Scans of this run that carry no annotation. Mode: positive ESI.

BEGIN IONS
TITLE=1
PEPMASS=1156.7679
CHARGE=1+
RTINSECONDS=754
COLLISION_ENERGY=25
1156.767 100
994.714 10
END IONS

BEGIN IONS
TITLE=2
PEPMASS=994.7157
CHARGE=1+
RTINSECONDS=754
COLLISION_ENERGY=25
994.713 100
184.073 7
832.660 2
END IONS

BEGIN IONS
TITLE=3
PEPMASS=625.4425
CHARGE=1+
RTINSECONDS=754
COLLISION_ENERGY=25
625.441 100
485.286 1
END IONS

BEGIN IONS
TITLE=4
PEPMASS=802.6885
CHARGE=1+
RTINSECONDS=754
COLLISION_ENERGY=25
184.073 100
185.076 17
186.078 5
86.097 3
END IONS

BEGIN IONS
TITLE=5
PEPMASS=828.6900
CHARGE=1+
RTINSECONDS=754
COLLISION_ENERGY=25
184.073 100
648.628 20
666.638 7
185.076 7
282.278 5
300.289 4
86.097 3
END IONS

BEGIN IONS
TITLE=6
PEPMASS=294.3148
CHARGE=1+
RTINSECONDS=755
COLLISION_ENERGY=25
294.315 100
84.081 1
END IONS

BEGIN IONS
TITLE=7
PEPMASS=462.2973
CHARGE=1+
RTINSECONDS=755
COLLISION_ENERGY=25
462.297 100
155.010 86
308.294 55
265.252 44
419.254 26
180.041 15
216.891 13
419.996 12
339.289 11
347.166 10
END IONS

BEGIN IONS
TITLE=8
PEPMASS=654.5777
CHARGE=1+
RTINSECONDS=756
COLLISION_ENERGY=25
654.578 100
END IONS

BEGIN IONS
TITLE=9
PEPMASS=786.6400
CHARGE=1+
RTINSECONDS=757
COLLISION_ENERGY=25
184.073 100
645.581 3
END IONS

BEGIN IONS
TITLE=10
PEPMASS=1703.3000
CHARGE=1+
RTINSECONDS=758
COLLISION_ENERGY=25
264.268 100
339.289 83
630.617 49
631.620 41
392.292 33
340.292 24
265.272 23
955.725 18
954.722 14
612.606 14
END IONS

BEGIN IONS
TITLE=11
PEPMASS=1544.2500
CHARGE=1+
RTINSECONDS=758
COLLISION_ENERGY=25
184.073 100
185.076 6
814.686 4
813.683 4
END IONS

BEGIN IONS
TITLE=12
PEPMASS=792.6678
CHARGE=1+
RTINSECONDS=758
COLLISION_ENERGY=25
264.268 100
184.073 77
185.076 15
612.606 11
252.268 10
282.279 8
630.617 7
186.077 6
614.622 4
162.955 4
END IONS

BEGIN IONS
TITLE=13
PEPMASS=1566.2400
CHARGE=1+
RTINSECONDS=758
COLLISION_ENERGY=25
836.667 100
835.664 86
776.591 85
777.594 79
652.599 75
653.602 67
184.073 31
86.097 19
146.981 11
END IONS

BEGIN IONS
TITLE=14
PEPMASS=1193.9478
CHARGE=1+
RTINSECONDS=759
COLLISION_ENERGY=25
625.442 100
591.495 64
184.073 4
END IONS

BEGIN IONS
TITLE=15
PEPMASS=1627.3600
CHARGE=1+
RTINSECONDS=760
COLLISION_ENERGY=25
184.073 100
185.076 6
813.682 5
814.686 5
86.097 3
END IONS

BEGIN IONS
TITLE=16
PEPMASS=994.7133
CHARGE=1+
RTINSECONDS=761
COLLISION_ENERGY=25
994.713 100
184.073 2
832.663 1
END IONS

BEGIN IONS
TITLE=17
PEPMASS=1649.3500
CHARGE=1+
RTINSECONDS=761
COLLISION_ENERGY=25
835.664 100
776.591 92
836.667 92
652.599 85
777.594 75
653.602 66
86.097 27
146.981 10
198.089 8
184.073 6
END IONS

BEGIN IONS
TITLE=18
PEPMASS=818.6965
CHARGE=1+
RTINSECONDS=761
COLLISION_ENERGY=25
184.073 100
185.076 25
186.077 13
86.097 4
END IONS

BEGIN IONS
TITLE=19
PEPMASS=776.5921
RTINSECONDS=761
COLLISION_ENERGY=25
652.599 100
776.591 60
184.073 54
146.981 12
185.077 11
186.077 4
END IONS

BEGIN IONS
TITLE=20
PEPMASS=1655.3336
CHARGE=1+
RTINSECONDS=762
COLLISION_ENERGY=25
184.073 100
842.662 9
813.682 5
86.097 4
END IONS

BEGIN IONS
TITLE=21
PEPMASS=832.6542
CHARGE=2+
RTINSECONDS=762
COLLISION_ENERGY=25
184.073 100
832.657 93
975.621 34
612.607 29
630.617 23
803.120 21
86.097 15
803.620 15
517.851 11
976.626 9
END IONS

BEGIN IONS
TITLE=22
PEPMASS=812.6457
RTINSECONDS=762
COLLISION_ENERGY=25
184.073 100
86.097 3
END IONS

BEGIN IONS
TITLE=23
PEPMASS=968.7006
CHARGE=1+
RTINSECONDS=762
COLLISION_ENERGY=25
968.698 100
806.650 1
184.073 1
END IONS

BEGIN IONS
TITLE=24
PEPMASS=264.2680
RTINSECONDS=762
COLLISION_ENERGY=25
264.268 100
82.066 1
END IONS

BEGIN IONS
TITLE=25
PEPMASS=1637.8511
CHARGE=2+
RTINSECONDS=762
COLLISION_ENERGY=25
184.073 100
835.665 17
198.089 15
104.107 13
86.097 12
824.662 12
776.592 12
1637.837 11
1231.504 10
825.168 10
END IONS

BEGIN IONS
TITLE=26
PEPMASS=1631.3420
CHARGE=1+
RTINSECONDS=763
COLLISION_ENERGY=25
184.073 100
185.076 15
186.078 5
86.097 4
817.652 3
END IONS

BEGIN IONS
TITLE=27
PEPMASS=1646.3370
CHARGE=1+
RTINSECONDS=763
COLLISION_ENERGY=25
184.073 100
833.158 75
198.089 52
832.658 50
104.107 44
86.097 43
975.622 34
833.659 32
1239.489 31
1239.990 30
END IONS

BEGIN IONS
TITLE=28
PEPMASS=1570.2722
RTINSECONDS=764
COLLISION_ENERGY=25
184.073 100
185.077 6
814.687 4
813.680 3
86.097 3
END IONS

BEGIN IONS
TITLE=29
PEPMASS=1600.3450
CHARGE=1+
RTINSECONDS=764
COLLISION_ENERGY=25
184.073 100
787.667 4
813.682 4
86.097 3
END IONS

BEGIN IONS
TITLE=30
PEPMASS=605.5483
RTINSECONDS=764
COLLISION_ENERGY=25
264.268 100
265.272 84
282.279 16
283.282 14
252.268 10
587.595 10
605.545 9
253.272 8
236.237 5
95.086 4
END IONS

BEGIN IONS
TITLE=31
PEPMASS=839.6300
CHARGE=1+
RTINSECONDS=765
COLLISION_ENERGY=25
184.073 100
146.982 13
839.633 13
656.564 10
780.562 10
86.097 7
634.583 4
END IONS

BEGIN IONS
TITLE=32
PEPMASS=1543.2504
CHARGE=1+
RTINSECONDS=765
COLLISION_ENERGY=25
184.073 100
813.682 5
END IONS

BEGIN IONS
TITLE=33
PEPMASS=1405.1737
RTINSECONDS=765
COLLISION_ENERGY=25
810.649 100
836.667 91
750.574 91
751.581 91
626.583 77
627.587 72
809.650 67
835.665 65
776.594 64
653.605 64
END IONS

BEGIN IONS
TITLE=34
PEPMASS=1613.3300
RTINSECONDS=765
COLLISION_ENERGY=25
184.073 100
86.097 7
104.107 6
198.088 6
800.651 6
185.076 3
END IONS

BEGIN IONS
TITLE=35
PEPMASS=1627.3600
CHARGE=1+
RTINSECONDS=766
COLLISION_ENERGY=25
184.073 100
185.077 6
813.682 5
814.686 5
86.097 4
END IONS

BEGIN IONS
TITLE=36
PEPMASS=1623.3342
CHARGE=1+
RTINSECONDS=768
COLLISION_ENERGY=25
809.649 100
750.576 100
835.665 95
836.668 94
776.591 90
810.652 88
652.599 87
626.583 81
751.579 76
777.595 75
END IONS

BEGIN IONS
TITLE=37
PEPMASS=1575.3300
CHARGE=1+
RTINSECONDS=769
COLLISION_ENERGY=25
184.073 100
185.076 6
787.667 5
788.671 5
86.097 3
END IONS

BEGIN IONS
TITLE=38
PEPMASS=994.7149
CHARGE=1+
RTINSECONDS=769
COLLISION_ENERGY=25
994.713 100
184.073 1
832.659 1
END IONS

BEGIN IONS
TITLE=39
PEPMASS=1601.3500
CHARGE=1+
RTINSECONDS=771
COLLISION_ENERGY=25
184.073 100
185.076 6
86.097 3
END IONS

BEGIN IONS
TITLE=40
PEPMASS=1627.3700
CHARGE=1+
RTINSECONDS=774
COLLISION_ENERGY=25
184.073 100
185.076 5
814.685 4
813.682 4
86.097 4
END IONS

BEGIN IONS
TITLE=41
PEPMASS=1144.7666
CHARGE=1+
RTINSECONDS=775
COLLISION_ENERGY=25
1144.766 100
982.714 10
END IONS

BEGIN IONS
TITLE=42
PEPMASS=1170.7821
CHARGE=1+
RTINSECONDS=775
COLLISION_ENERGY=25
1170.783 100
1008.729 9
END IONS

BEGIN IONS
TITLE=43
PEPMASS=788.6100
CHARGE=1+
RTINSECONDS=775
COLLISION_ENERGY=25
184.073 100
185.077 9
86.097 3
END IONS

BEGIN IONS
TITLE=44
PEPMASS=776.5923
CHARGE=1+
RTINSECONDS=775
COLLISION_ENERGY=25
652.598 100
776.591 60
184.073 15
146.981 13
END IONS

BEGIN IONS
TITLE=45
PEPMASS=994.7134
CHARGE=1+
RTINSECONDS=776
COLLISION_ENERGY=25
994.714 100
184.073 2
305.980 1
698.369 1
832.662 1
926.617 1
86.097 1
END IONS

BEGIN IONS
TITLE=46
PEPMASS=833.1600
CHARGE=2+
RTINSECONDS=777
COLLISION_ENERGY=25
184.073 100
833.157 100
975.622 32
612.607 28
803.620 24
630.617 23
976.626 19
86.097 19
803.120 17
185.077 14
END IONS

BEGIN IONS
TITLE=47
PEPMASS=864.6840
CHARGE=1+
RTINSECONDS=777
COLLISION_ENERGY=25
184.073 100
681.578 78
146.982 69
805.570 52
86.097 23
659.596 23
END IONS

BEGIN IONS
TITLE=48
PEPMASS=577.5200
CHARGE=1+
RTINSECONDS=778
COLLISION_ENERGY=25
577.515 100
95.086 19
81.070 14
83.086 13
109.101 12
264.268 9
97.101 9
85.102 8
121.101 6
239.237 6
END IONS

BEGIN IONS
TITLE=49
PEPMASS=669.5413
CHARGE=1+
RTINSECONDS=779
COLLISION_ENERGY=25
669.539 100
651.647 15
300.289 3
282.278 3
633.636 2
283.282 2
301.292 2
264.268 2
265.275 1
318.299 1
END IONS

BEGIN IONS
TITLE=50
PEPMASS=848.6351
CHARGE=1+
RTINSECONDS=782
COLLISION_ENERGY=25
848.639 100
184.073 11
789.576 4
663.621 2
665.583 1
146.982 1
86.097 1
185.077 1
643.601 1
END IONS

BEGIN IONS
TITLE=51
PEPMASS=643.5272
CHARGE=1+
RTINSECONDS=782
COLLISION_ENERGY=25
643.587 100
END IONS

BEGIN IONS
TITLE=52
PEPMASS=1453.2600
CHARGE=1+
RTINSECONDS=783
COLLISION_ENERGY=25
833.665 100
832.662 92
END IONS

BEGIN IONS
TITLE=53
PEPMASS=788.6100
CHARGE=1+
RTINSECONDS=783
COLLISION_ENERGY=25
184.073 100
185.077 5
86.097 3
END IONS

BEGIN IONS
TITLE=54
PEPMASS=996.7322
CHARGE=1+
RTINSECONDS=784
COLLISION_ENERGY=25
996.729 100
184.073 9
834.679 1
END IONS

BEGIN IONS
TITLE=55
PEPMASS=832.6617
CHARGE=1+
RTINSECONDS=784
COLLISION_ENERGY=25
832.661 100
END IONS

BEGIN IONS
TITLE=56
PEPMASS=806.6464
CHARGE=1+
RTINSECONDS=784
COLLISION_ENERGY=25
806.645 100
184.073 3
END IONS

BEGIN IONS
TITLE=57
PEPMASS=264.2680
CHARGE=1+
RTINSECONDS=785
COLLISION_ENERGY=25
264.268 100
82.065 1
END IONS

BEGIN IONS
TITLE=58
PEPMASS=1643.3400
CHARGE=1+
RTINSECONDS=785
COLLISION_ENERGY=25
833.665 100
832.661 99
END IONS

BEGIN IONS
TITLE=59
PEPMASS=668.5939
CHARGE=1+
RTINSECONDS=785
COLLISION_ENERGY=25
668.593 100
END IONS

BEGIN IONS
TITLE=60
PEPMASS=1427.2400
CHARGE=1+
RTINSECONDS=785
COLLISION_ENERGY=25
833.665 100
832.662 83
806.645 10
807.649 9
END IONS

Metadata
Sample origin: Homo sapiens
Mass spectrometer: ABI Sciex 6600 TripleTOF
This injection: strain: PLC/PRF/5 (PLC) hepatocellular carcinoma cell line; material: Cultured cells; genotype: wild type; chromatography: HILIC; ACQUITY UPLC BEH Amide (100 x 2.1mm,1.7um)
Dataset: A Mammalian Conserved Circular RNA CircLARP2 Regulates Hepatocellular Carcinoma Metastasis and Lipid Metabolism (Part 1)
